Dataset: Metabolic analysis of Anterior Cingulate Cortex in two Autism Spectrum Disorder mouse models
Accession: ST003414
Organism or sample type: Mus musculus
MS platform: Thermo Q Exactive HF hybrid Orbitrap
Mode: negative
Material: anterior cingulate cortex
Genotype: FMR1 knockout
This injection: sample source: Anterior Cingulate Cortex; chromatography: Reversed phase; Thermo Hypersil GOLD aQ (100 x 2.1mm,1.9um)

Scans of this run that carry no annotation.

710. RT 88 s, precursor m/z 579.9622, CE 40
70.790 88
71.144 86
72.849 87
81.357 86
129.911 83
185.433 86
307.620 100

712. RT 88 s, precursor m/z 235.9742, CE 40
59.014 100
191.985 7
235.974 5

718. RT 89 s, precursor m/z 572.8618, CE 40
59.014 100
129.978 27
141.018 56
193.056 27
302.296 64
347.215 28
376.907 42
452.210 27

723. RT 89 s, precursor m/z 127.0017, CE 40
59.014 100
72.060 11

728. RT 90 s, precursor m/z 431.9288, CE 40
59.014 100
191.984 7
235.949 8
235.974 88
313.300 5
401.114 5

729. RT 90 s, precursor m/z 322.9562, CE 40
59.014 100
127.002 30
136.057 20
141.017 48

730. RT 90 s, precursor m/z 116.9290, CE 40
99.926 33
100.926 4
116.929 100

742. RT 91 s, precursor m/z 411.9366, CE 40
59.014 100
235.974 58
271.232 17
319.755 19
345.326 19
395.320 18
398.158 18

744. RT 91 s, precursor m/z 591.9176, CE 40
59.014 51
89.055 54
149.137 52
208.808 56
223.201 56
302.272 100
302.309 100

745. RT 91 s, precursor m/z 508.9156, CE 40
59.014 100
192.085 40
195.224 44
201.992 36
241.242 41
257.107 40
302.281 41

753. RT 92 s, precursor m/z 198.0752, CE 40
116.072 100

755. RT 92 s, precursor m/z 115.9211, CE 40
99.926 44
115.921 100

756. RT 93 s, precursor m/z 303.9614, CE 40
59.014 100
66.028 42
177.969 82
199.814 48
302.346 50

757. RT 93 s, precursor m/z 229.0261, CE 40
50.744 8
145.098 13
177.638 8
229.026 100

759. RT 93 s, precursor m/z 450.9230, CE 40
59.014 100
99.122 26
112.988 35
132.992 33
145.014 51
262.321 38
302.280 31
446.398 33

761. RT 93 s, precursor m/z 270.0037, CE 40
60.967 62
101.141 57
115.929 66
223.997 70
270.005 100

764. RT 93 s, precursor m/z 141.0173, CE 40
59.014 100

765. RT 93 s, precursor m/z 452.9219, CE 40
59.014 80
59.927 41
84.039 58
302.285 100

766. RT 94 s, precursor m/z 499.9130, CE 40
55.987 52
59.014 100
74.890 47
75.073 53
164.868 49
236.202 51
264.055 49
394.052 50

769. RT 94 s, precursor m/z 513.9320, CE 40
59.014 100
141.018 40
235.975 73
302.292 26
317.978 17
444.127 13

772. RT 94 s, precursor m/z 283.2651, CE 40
151.027 1
283.265 100

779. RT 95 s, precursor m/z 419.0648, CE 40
59.014 87
65.910 37
112.989 38
141.017 43
257.772 34
419.067 100

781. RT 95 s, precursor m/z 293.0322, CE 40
56.951 28
59.014 38
108.099 29
233.011 51
251.021 100

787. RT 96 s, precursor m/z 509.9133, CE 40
59.014 65
66.003 49
302.294 100

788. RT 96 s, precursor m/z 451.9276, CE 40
59.014 100
70.918 49
179.915 62
225.754 54
244.998 57
306.084 66

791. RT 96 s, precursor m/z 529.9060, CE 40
59.014 79
75.045 29
127.033 32
172.954 32
212.765 39
235.973 100
302.286 79
504.266 39

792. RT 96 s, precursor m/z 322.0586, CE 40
59.014 59
61.045 39
101.888 40
167.174 42
259.990 48
262.039 100
302.294 77

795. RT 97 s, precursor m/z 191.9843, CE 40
59.014 100
107.927 6

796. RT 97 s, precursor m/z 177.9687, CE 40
59.014 100
90.924 4

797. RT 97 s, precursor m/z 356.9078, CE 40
50.182 80
55.039 81
55.254 91
59.014 100
59.379 77
111.641 77
200.242 77

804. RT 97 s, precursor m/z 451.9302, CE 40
51.349 63
59.014 100
74.500 72
123.403 73
128.126 86
129.519 77
135.473 91
170.726 78
235.973 81
284.442 90

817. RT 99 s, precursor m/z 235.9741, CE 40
59.014 100
191.985 7
235.974 5

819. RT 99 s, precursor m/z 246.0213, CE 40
59.014 35
116.929 70
148.044 95
149.130 41
158.940 75
203.974 100

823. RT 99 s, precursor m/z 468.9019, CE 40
85.912 81
86.627 79
88.198 84
97.712 75
114.185 96
193.722 88
239.663 90
302.301 100

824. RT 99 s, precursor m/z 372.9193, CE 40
59.014 100
116.929 16
169.145 14
174.223 16
174.933 17
302.278 28
302.313 17

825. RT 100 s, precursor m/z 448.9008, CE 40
137.924 86
321.046 98
358.961 100

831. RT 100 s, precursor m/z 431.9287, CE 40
59.014 98
169.842 34
224.216 44
235.974 100

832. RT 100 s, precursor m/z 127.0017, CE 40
59.014 100
80.955 68
87.010 73

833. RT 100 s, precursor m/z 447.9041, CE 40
52.792 89
65.444 95
112.742 100
148.181 88
152.316 87
222.826 97
224.069 95

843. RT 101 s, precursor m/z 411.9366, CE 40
50.035 10
55.018 10
59.014 100
62.918 9
191.985 16
199.954 11
234.974 11
235.975 55
286.226 10
302.285 21

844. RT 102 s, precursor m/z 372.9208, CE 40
59.014 100
115.921 30
129.920 17
174.935 19
289.112 17

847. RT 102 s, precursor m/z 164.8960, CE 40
56.770 3
57.004 4
60.799 4
72.581 4
80.489 5
85.648 4
101.146 4
147.893 6
164.896 100

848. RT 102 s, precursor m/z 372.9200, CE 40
59.014 100
115.920 14
129.912 16
174.934 20
177.164 16
236.975 17
257.714 16

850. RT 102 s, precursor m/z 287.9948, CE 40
59.014 100
111.020 46
116.929 7
159.923 6

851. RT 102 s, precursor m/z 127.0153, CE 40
59.014 100
72.990 82

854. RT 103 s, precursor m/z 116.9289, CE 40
99.926 33
100.926 2
116.929 100

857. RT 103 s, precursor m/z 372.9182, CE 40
59.014 100
61.192 20
73.691 19
117.765 23
160.319 22
236.972 43

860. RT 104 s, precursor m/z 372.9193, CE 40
59.014 100
66.905 12
174.934 14
193.964 14
220.186 15
236.974 18

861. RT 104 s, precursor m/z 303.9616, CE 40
59.014 80
65.004 59
72.016 55
88.905 55
103.994 51
120.150 59
202.995 77
302.282 100

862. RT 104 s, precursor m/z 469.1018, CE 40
72.252 94
138.879 100

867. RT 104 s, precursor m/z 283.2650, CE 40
151.026 2
283.265 100

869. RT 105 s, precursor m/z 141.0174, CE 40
59.014 100

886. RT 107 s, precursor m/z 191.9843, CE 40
59.014 100
107.927 5

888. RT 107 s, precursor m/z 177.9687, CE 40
59.014 100

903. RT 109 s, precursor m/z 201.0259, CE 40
59.014 100
99.926 8
157.036 4
158.893 8
159.894 5
201.026 12

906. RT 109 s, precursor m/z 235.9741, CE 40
59.014 100
191.985 8
235.974 5

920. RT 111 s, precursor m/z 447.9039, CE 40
52.334 100
53.886 76
58.131 83
62.731 85
65.112 74
114.174 82
126.384 79
302.284 88
341.586 92

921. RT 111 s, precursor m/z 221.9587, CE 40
59.014 100
76.104 7
79.079 7
177.968 60

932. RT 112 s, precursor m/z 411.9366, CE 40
59.014 100
62.037 15
77.916 14
234.978 16
235.974 83

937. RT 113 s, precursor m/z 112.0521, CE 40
51.249 2
59.477 2
94.627 2
104.057 2
112.052 100

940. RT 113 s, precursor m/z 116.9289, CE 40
99.926 34
100.926 2
116.929 100

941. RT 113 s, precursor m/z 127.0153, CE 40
54.901 80
59.014 96
127.015 100

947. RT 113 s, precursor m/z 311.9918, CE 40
92.026 43
92.040 32
108.144 26
135.032 100
207.980 39
224.948 51
251.970 68
266.248 27
296.330 33
